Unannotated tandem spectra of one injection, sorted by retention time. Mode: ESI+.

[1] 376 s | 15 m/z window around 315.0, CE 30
313.2733:100  57.0706:44
93.0370:31  71.0862:29
314.2766:23  86.0969:21
91.0579:21  77.0423:21
85.1017:19  81.0704:15

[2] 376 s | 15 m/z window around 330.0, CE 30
93.0370:100  325.2920:56
75.0267:51  326.2943:15
95.0608:13  121.0397:7
95.0339:5  94.0359:5
57.0707:4  313.2731:4

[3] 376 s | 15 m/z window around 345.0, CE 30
93.0370:100  329.3230:79
77.0423:69  91.0578:68
75.0266:55  59.0320:28
61.0112:24  105.0734:23
73.0474:23  330.3261:22

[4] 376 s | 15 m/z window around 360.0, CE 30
353.2658:100  93.0370:95
354.2696:30  75.0267:30
323.2760:23  107.0525:20
57.0707:13  81.0703:13
69.0704:12  95.0859:11

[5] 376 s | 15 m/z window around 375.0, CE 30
93.0370:100  91.0579:41
75.0266:33  95.0859:32
81.0704:30  363.3064:29
95.0162:27  109.1014:22
69.0705:22  57.0707:21

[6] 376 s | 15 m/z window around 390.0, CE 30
149.0232:100  167.0552:61
93.0370:58  195.1228:43
69.0705:41  57.0706:39
169.0345:38  107.0524:37
95.0858:34  81.0704:34

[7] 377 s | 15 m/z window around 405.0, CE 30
404.1553:100  171.1490:81
100.1124:78  143.1177:72
100.0760:33  405.1575:25
70.0658:23  58.0659:22
93.0370:21  72.0814:19

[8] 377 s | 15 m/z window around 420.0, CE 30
71.0862:100  93.0371:78
149.0232:77  119.0856:76
57.0706:70  85.1017:50
69.0705:42  171.0137:41
95.0859:39  185.0299:35

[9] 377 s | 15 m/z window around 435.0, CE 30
89.0602:100  239.1488:88
164.9842:81  313.2736:71
69.0705:63  109.1015:57
95.0858:54  93.0370:53
57.0707:52  133.0858:48

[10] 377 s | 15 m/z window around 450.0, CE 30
428.1329:100  445.1602:76
89.0602:57  93.0370:54
239.1484:50  95.0859:31
69.0705:30  133.0861:30
57.0706:29  185.0294:29

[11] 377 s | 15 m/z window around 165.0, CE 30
132.9586:100  104.9636:100
90.9482:98  122.9740:96
109.0650:69  163.0389:62
163.1116:59  123.0804:57
72.9377:56  150.9688:52

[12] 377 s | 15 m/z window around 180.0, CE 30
159.0129:100  132.9586:96
163.9769:78  123.0806:73
150.9510:71  149.0232:67
177.9562:64  95.0859:63
119.9510:61  51.9407:60

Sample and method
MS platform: Thermo Q Exactive Orbitrap
Method: positive ion mode, C18 reversed phase
Material: small molecule standard mixes
Run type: standard
This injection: sample source: standards (STD); pulldowngroup: standards; chromatography: Reversed phase; Thermo Hypersil GOLD aQ C18 (100 x 2.1mm,1.9um)
Data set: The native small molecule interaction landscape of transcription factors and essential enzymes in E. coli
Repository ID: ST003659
